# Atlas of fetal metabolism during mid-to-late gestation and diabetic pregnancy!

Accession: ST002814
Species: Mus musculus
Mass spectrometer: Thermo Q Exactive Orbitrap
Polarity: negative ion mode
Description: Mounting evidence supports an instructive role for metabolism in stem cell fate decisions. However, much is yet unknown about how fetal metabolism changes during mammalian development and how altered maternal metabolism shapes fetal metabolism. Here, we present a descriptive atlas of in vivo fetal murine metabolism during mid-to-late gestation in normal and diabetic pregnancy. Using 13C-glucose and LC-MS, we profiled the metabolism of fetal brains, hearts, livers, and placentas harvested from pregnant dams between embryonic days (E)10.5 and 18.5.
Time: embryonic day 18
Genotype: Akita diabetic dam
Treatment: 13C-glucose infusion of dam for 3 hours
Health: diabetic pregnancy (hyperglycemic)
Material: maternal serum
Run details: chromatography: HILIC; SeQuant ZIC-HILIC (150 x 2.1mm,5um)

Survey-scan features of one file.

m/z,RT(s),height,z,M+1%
329.037,249,2.5e5,-,-
200.060,249,1.7e5,-,-
133.049,249,1.2e5,-,-
199.036,249,1.2e5,-,-
331.035,249,9.9e4,-,-
408.139,249,9.8e4,-,-
425.118,249,7.5e4,-,-
164.091,249,5.5e4,-,-
342.090,249,5.4e4,-,-
338.035,249,4.8e4,-,-
102.037,249,4.0e4,-,-
294.040,249,3.9e4,-,-
256.969,249,3.9e4,-,-
249.148,249,3.2e4,-,-
355.211,249,2.7e4,-,-
165.067,249,2.2e4,-,-
350.108,249,2.1e4,-,-
92.056,252,4.8e5,-,-
89.016,252,4.0e5,-,-
243.061,252,2.5e5,1,10
182.988,252,1.0e5,-,-
404.129,252,9.5e4,-,-
174.039,252,9.0e4,-,-
279.067,252,6.0e4,-,-
265.043,252,5.5e4,-,-
454.147,252,4.2e4,-,-
164.034,252,4.1e4,-,-
74.023,252,3.9e4,-,-
392.136,252,3.4e4,-,-
166.109,252,2.7e4,-,-
90.016,255,3.5e5,1,14
336.071,255,2.2e5,-,-
103.041,255,1.9e5,-,-
103.042,255,1.3e5,-,-
115.002,255,9.6e4,-,-
312.071,255,6.5e4,-,-
187.012,255,5.6e4,-,-
412.101,255,5.5e4,-,-
435.087,255,4.6e4,-,-
133.030,255,4.2e4,-,-
211.007,255,4.1e4,-,-
299.123,255,3.9e4,-,-
267.058,255,3.4e4,-,-
166.029,255,3.1e4,-,-
71.012,258,2.5e5,-,-
93.034,258,8.3e4,-,-
179.054,258,7.9e4,-,-
328.044,258,7.7e4,-,-
232.086,258,6.6e4,-,-
110.034,258,6.6e4,-,-
239.091,258,6.5e4,-,-
339.081,258,6.2e4,-,-
236.092,258,5.1e4,-,-
96.007,258,4.1e4,-,-
427.110,258,3.9e4,-,-
238.042,258,3.8e4,-,-
341.078,258,3.8e4,-,-
377.140,258,3.3e4,-,-
225.086,258,3.2e4,-,-
340.083,258,3.1e4,-,-
114.022,258,2.9e4,-,-
258.078,258,2.5e4,-,-
243.086,258,2.3e4,-,-
225.096,258,2.3e4,-,-
165.996,258,2.3e4,-,-
221.011,261,4.2e5,1,22
193.061,261,2.3e5,-,-
263.022,261,1.9e5,-,-
188.050,261,1.8e5,-,-
224.021,261,1.8e5,-,-
188.059,261,1.6e5,-,-
115.019,261,1.3e5,-,-
239.039,261,1.0e5,-,-
103.028,261,9.1e4,-,-
94.048,261,8.2e4,-,-
237.088,261,7.1e4,-,-
192.996,261,5.4e4,-,-
130.067,261,5.0e4,-,-
189.063,261,4.4e4,-,-
157.012,261,4.0e4,-,-
191.069,261,3.9e4,-,-
226.107,261,3.0e4,-,-
199.027,261,2.7e4,-,-
92.043,265,4.6e5,-,-
89.028,265,3.4e5,-,-
233.082,265,2.8e5,1,24
92.057,265,2.6e5,-,-
226.082,265,1.7e5,-,-
250.037,265,1.4e5,-,-
167.056,265,1.4e5,-,-
387.075,265,1.1e5,-,-
236.084,265,1.0e5,-,-
337.074,265,9.3e4,-,-
238.091,265,7.3e4,-,-
291.995,265,6.6e4,-,-
223.038,265,5.9e4,-,-
338.077,265,5.7e4,-,-
279.037,265,4.7e4,-,-
217.034,265,4.5e4,-,-
102.062,265,3.6e4,-,-
257.017,265,3.5e4,-,-
188.055,265,3.5e4,-,-
231.067,265,3.4e4,-,-
117.035,265,3.2e4,-,-
113.034,265,2.5e4,-,-
89.035,268,4.1e5,-,-
89.029,268,4.1e5,-,-
92.010,268,3.7e5,-,-
288.985,268,3.6e5,1,8
270.974,268,1.7e5,-,-
291.088,268,1.6e5,-,-
192.066,268,1.4e5,-,-
130.046,268,1.3e5,-,-
219.076,268,1.2e5,-,-
287.988,268,1.0e5,-,-
92.039,268,9.7e4,-,-
130.090,268,8.5e4,-,-
92.046,268,7.7e4,-,-
92.037,268,7.7e4,-,-
187.023,268,7.5e4,-,-
145.012,268,6.8e4,-,-
162.021,268,6.7e4,-,-
374.155,268,5.3e4,-,-
269.978,268,4.9e4,-,-
118.049,268,4.8e4,-,-
360.212,268,4.7e4,-,-
290.091,268,4.6e4,-,-
167.064,268,4.0e4,-,-
170.100,268,4.0e4,-,-
241.101,268,3.9e4,-,-
253.037,268,3.8e4,-,-
301.055,268,3.3e4,-,-
215.066,268,3.0e4,-,-
343.062,268,2.8e4,-,-
135.030,271,4.5e5,-,-
89.017,271,3.8e5,1,12
155.044,271,2.5e5,-,-
92.036,271,1.9e5,-,-
207.076,271,1.8e5,-,-
172.956,271,1.7e5,-,-
170.995,271,1.6e5,-,-
92.029,271,1.4e5,-,-
324.165,271,1.3e5,-,-
90.029,271,1.3e5,-,-
181.016,271,1.1e5,-,-
74.023,271,1.1e5,-,-
184.060,271,8.5e4,-,-
142.085,271,7.4e4,-,-
92.027,271,6.9e4,-,-
78.994,271,6.7e4,-,-
396.070,271,6.3e4,-,-
205.089,271,6.1e4,-,-
243.050,271,5.0e4,-,-
243.122,271,5.0e4,-,-
235.038,271,4.7e4,-,-
347.110,271,4.7e4,-,-
154.946,271,4.4e4,-,-
215.052,271,4.2e4,-,-
144.044,271,4.0e4,-,-
182.929,271,3.9e4,-,-
151.038,271,3.6e4,-,-
229.047,271,3.0e4,-,-
141.018,271,2.9e4,-,-
182.980,271,2.3e4,-,-
89.001,275,5.6e5,-,-
130.069,275,1.8e5,-,-
130.101,275,1.7e5,-,-
197.020,275,1.2e5,-,-
130.080,275,1.1e5,-,-
159.028,275,9.4e4,-,-
294.992,275,9.3e4,-,-
217.051,275,9.2e4,-,-
174.076,275,7.6e4,-,-
348.089,275,7.3e4,-,-
233.153,275,6.9e4,-,-
213.112,275,5.8e4,-,-
192.032,275,5.5e4,-,-
131.083,275,5.4e4,-,-
130.106,275,5.3e4,-,-
194.044,275,5.0e4,-,-
304.051,275,4.6e4,-,-
236.058,275,4.2e4,-,-
233.011,275,3.9e4,-,-
182.996,275,3.8e4,-,-
220.118,275,3.4e4,-,-
130.096,275,3.3e4,-,-
261.077,275,3.3e4,-,-
302.134,275,3.1e4,-,-
347.144,275,2.9e4,-,-
201.086,275,2.8e4,-,-
193.041,275,2.7e4,-,-
199.144,275,2.4e4,-,-
149.044,278,2.3e5,-,-
161.044,278,2.3e5,-,-
202.107,278,1.8e5,-,-
160.096,278,1.7e5,-,-
158.117,278,1.5e5,-,-
264.108,278,1.3e5,-,-
168.048,278,1.3e5,-,-
127.038,278,1.1e5,-,-
